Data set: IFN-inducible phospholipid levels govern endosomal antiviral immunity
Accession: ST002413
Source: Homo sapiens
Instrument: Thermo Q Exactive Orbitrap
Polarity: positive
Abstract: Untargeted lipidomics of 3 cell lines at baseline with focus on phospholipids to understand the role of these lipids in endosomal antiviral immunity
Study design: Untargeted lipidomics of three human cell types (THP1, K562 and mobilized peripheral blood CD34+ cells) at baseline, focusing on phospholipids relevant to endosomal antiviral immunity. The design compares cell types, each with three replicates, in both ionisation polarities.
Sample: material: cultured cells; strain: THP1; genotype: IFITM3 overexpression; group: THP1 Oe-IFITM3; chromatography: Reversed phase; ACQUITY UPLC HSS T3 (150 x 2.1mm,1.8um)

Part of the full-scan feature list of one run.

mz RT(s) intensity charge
154.120 72 3.7e5 -
157.084 72 2.4e5 -
245.186 72 8.8e4 -
148.061 72 8.6e4 -
153.064 72 5.9e4 -
126.089 72 4.9e4 -
189.160 72 4.6e4 -
147.113 72 3.6e4 -
279.171 72 3.2e4 -
309.133 72 2.5e4 -
144.102 72 2.2e4 -
195.088 72 2.1e4 -
282.168 72 2.2e5 -
289.162 72 5.6e4 -
161.129 72 5.1e4 -
178.123 72 3.3e4 -
180.979 72 3.2e4 -
241.036 72 2.5e4 -
250.178 72 2.2e4 -
130.087 72 2.0e4 -
308.091 74 5.4e4 -
272.018 74 3.5e4 -
272.186 74 3.3e4 -
427.096 74 4.8e4 -
245.136 76 5.2e4 -
261.110 76 2.3e4 -
215.085 76 1.7e4 -
613.160 76 5.9e4 1
240.181 76 4.9e4 -
348.071 77 5.3e4 -
215.126 77 4.3e4 -
139.073 77 3.8e4 -
344.827 77 1.6e4 -
206.028 78 1.6e4 -
428.037 79 7.9e4 -
266.897 80 2.1e4 -
226.180 81 2.9e5 1
244.191 81 1.6e5 -
266.173 81 1.6e5 -
198.186 81 5.4e4 -
180.175 81 4.9e4 -
274.202 81 4.3e4 -
282.147 81 4.1e4 -
286.238 81 1.8e4 -
508.004 81 1.6e4 -
130.159 82 1.4e5 -
585.375 82 4.4e4 1
138.092 82 3.6e4 -
399.145 82 3.4e4 -
211.097 82 1.8e4 -
244.096 83 1.2e5 -
164.093 83 8.2e4 -
211.133 83 5.4e4 -
209.127 83 4.3e4 -
246.093 83 3.1e4 -
502.826 83 2.3e4 -
307.084 83 1.8e4 -
273.168 85 5.9e4 -
255.159 87 3.2e4 -
163.123 87 1.6e4 -
398.841 88 3.8e4 -
344.898 89 1.8e4 -
316.212 90 3.7e5 1
165.051 92 3.3e5 -
194.118 93 3.7e4 -
288.217 96 2.9e5 1
331.209 96 2.1e4 -
287.233 98 2.3e4 -
159.042 99 1.4e5 -
155.047 99 1.2e5 -
127.016 99 2.4e4 -
140.011 100 1.7e4 -
237.955 105 3.5e4 -
184.063 107 2.1e4 -
166.055 107 1.9e4 -
244.096 109 1.9e4 -
165.051 109 4.2e5 -
206.078 109 2.3e4 -
222.038 110 2.9e4 -
183.098 110 2.8e4 -
203.007 110 2.0e4 -
302.233 110 1.7e4 -
373.129 110 1.7e4 -
472.276 111 2.4e4 -
238.015 111 2.3e4 -
485.359 113 2.1e5 1
183.062 113 1.8e5 -
140.002 113 1.1e5 1
225.109 113 1.1e5 -
243.183 113 9.4e4 2
521.336 113 5.3e4 1
185.059 113 2.8e4 -
244.103 113 2.0e4 -
236.957 114 2.3e4 -
227.106 114 1.7e4 -
160.046 116 1.7e4 -
165.051 116 4.3e5 -
167.049 116 6.3e4 -
216.196 116 2.2e4 -
183.010 116 1.8e4 -
261.112 118 4.3e4 -
242.284 118 2.6e4 -
218.985 122 2.7e4 -
158.013 123 4.2e4 -
166.052 124 4.8e4 -
243.119 124 4.2e4 -
201.072 124 3.0e4 -
185.086 124 2.2e4 -
170.154 125 3.3e5 -
142.035 125 4.0e4 -
284.093 125 2.3e4 -
283.095 125 2.1e4 -
403.139 127 6.4e4 -
203.093 129 1.8e4 -
184.046 129 1.5e4 -
188.176 129 3.3e4 -
186.080 133 8.5e4 -
433.150 134 5.3e4 1
181.029 135 3.7e5 -
172.976 136 2.3e4 -
200.023 138 2.7e4 -
343.118 140 4.3e4 -
222.055 140 2.3e4 -
157.975 140 2.2e4 -
141.984 141 7.8e4 -
176.983 141 3.3e4 -
204.090 141 2.8e4 -
466.176 142 1.6e5 1
449.149 142 1.2e5 -
139.018 142 3.1e4 -
161.066 142 1.6e4 -
184.057 144 2.1e4 -
266.175 145 4.7e4 -
185.083 146 5.9e4 -
316.249 146 2.9e4 -
246.153 149 2.7e4 -
315.265 152 3.9e4 -
228.196 153 7.2e4 1
250.178 153 2.6e4 -
205.111 153 2.3e4 -
286.249 153 1.7e4 -
204.114 153 1.7e4 -
199.039 155 8.0e4 -
182.032 155 2.4e4 -
200.004 157 2.2e4 -
241.086 158 5.9e4 -
262.150 158 3.0e4 -
143.055 158 1.9e4 -
170.154 160 3.3e5 -
181.015 160 4.6e4 -
202.129 160 2.2e4 -
199.001 162 3.0e5 -
139.988 162 1.9e5 -
140.986 162 1.6e5 1
202.093 162 1.6e5 -
244.140 162 1.1e5 -
158.049 162 5.4e4 -
373.129 162 3.8e4 -
203.113 164 1.4e5 -
445.234 165 2.8e5 1
387.180 165 1.0e5 1
404.207 165 3.8e4 -
425.136 165 3.6e4 -
409.162 165 3.1e4 -
443.233 166 3.2e4 -
199.076 166 2.4e4 -
273.254 167 1.8e4 -
200.997 169 1.2e5 -
158.973 169 6.0e4 -
177.044 169 1.6e4 -
202.994 171 1.8e4 -
225.149 173 2.7e4 -
158.154 177 1.4e5 1
201.063 178 2.7e4 -
477.380 180 5.5e4 -
463.365 180 5.2e4 -
500.307 182 2.0e4 -
284.222 182 5.2e4 -
181.065 182 3.9e4 -
353.223 182 2.6e4 -
246.137 182 1.8e4 -
430.244 184 1.6e4 -
170.154 188 3.4e5 -
172.170 189 8.9e4 -
258.243 191 1.7e4 -
251.201 191 1.6e4 -
201.003 193 3.4e4 -
246.243 195 2.9e4 -
471.307 195 2.3e4 -
200.060 199 3.2e5 -
146.154 199 2.4e5 -
473.265 207 1.6e5 1
415.212 207 5.4e4 1
432.239 207 2.1e4 -
599.391 207 1.6e4 -
155.148 209 1.6e4 -
367.238 211 5.3e4 -
594.161 211 3.8e4 -
344.280 215 7.5e4 1
423.289 217 2.0e4 -
276.269 219 5.3e4 1
292.227 221 1.4e5 1
272.259 222 1.6e5 1
330.312 222 1.8e4 -
240.232 224 2.1e5 1
401.349 224 8.0e4 1
365.278 224 4.8e4 -
381.252 224 2.5e4 -
311.126 226 4.6e5 1
469.404 226 4.2e5 1
471.383 226 1.9e5 -
485.399 226 1.4e5 -
599.264 226 1.1e5 -
327.100 226 7.1e4 -
442.331 226 5.0e4 -
352.153 226 4.7e4 -
188.165 226 3.9e4 -
446.162 226 3.1e4 -
406.133 226 3.1e4 -
351.119 226 2.0e4 -
354.285 227 2.4e5 1
431.086 227 3.3e4 -
225.209 227 1.9e4 -
155.148 229 1.8e4 -
241.123 231 1.6e4 -
445.247 233 1.2e5 1
387.193 233 8.1e4 1
359.327 233 5.6e4 1
474.298 233 2.4e4 -
155.149 242 1.6e4 -
240.232 244 4.5e5 1
418.400 244 3.4e4 1
174.105 244 1.9e4 -
404.385 244 1.7e4 -
339.241 244 1.7e4 -
602.448 246 1.6e4 -
494.405 248 1.6e4 -
370.296 249 5.5e4 -
290.269 250 3.8e4 1
558.422 250 1.7e4 -
248.259 251 2.0e4 -
355.153 252 3.6e4 -
514.396 253 2.2e4 1
528.338 253 2.0e4 -
450.379 253 1.9e4 -
132.133 255 1.7e4 -
164.930 255 6.0e4 -
297.243 255 2.9e4 -
279.232 255 2.3e4 -
470.369 257 2.4e4 -
406.353 259 3.1e4 -
304.300 261 2.5e5 1
292.285 262 8.1e4 -
275.258 262 8.0e4 -
355.215 262 7.2e4 -
471.321 262 3.3e4 -
377.197 262 2.1e4 -
399.179 262 2.1e4 -
372.242 263 5.1e4 -
426.343 263 2.0e4 -
155.149 264 1.7e4 -
724.451 264 1.6e4 -
270.316 266 4.6e4 1
600.468 266 2.8e4 -
416.268 266 1.7e5 1
319.285 266 1.6e5 -
336.311 266 1.5e5 1
362.327 266 5.5e4 -
357.147 266 4.0e4 1
223.064 266 2.3e4 -
382.317 266 2.0e4 -
556.442 268 3.7e4 -
636.399 268 3.0e4 -
163.076 268 2.2e4 -
460.294 268 2.0e5 1
504.321 268 1.2e5 1
468.390 268 1.1e5 -
424.363 268 1.1e5 1
380.337 268 1.0e5 1
363.311 268 7.4e4 -
512.416 268 6.9e4 -
548.347 268 6.7e4 -
592.373 268 4.2e4 -
318.301 270 8.2e4 1
285.290 272 3.6e4 -
274.274 275 1.5e5 1
288.254 275 2.7e4 -
752.516 275 2.7e4 -
603.293 279 1.7e4 -
440.268 279 4.3e4 -
708.490 279 3.1e4 -
616.463 279 2.3e4 1
580.342 279 2.0e4 -
235.170 280 1.6e4 -
664.463 283 4.9e4 1
590.399 283 1.8e4 -
153.139 284 3.4e5 -
572.437 284 4.0e4 1
557.288 285 2.3e4 -
568.388 285 1.7e4 2
372.311 286 2.6e5 1
313.143 286 4.7e4 1
528.411 288 5.2e4 1
620.437 288 4.0e4 -
170.154 288 4.1e5 -
132.133 288 2.0e4 -
184.078 288 1.6e4 -
170.227 290 6.6e4 -
339.157 290 2.9e4 -
546.374 290 2.1e4 2
212.237 290 3.7e4 -
480.837 290 2.3e4 -
279.159 291 3.4e5 1
304.282 291 7.8e4 1
191.070 291 6.3e4 -
576.411 291 5.4e4 1
524.361 291 3.4e4 2
304.276 291 2.8e4 -
301.141 292 7.1e4 -
304.285 292 6.7e4 -
484.385 292 6.2e4 1
502.348 294 4.2e4 2
986.662 294 1.9e4 1
300.290 295 9.2e4 1
532.385 295 4.5e4 -
371.327 297 4.1e5 1
268.264 297 7.6e4 -
480.335 297 4.5e4 1
393.309 297 2.6e4 -
440.358 297 6.4e4 1
429.380 297 5.7e4 -
371.163 297 5.5e4 1
942.636 297 3.9e4 1
610.372 297 2.8e4 -
436.810 297 1.6e4 -
898.610 299 7.0e4 1
458.322 299 4.7e4 2
267.172 300 1.1e5 1
159.042 300 2.8e4 -
412.321 300 2.5e4 1
354.277 300 2.0e4 -
167.034 300 1.9e4 -
149.023 301 2.8e5 1
209.081 301 1.1e5 1
205.086 301 7.2e4 1
488.359 301 4.7e4 -
399.251 301 4.7e4 -
368.293 301 2.5e4 -
500.277 301 2.3e4 -
302.145 301 1.8e4 -
478.322 302 1.8e5 1
396.332 302 5.3e4 -
542.325 302 4.2e4 1
311.222 302 3.8e4 -
457.304 302 1.9e4 -
255.159 302 1.9e4 -
486.356 302 1.6e4 -
854.584 303 1.4e5 1
518.324 303 3.1e4 -
416.337 303 2.8e4 1
328.248 303 2.7e4 -
242.284 303 1.9e4 -
366.264 303 1.9e4 -
468.309 304 5.8e4 1
436.309 304 2.8e4 -
183.183 305 2.3e4 -
810.557 306 2.1e5 1
313.274 306 3.0e4 -
768.537 306 3.7e4 1
444.332 306 3.3e4 -
485.359 306 2.8e4 -
498.283 306 2.3e4 -
335.279 308 4.1e4 -
352.306 308 3.8e4 -
524.299 308 2.2e4 -
766.531 310 2.9e5 1
655.316 310 5.7e4 -
398.327 310 6.8e4 1
500.277 311 1.0e5 1
722.505 312 4.0e5 1
441.332 312 2.7e4 -
132.133 313 2.2e4 -
625.314 314 6.9e4 1
604.385 315 3.4e5 1
609.340 315 2.9e5 1
291.253 315 3.7e4 -
308.280 315 1.7e4 -
586.453 315 2.1e4 -
655.382 315 1.5e4 -
347.363 317 1.8e5 1
361.379 317 4.4e4 -
288.290 317 2.3e4 -
325.227 317 1.8e4 -
334.351 317 1.8e4 -
485.288 317 3.4e4 -
581.309 319 2.2e4 -
643.395 319 2.2e4 -
268.263 319 9.9e4 1
339.290 319 9.3e4 1
200.237 319 7.6e4 1
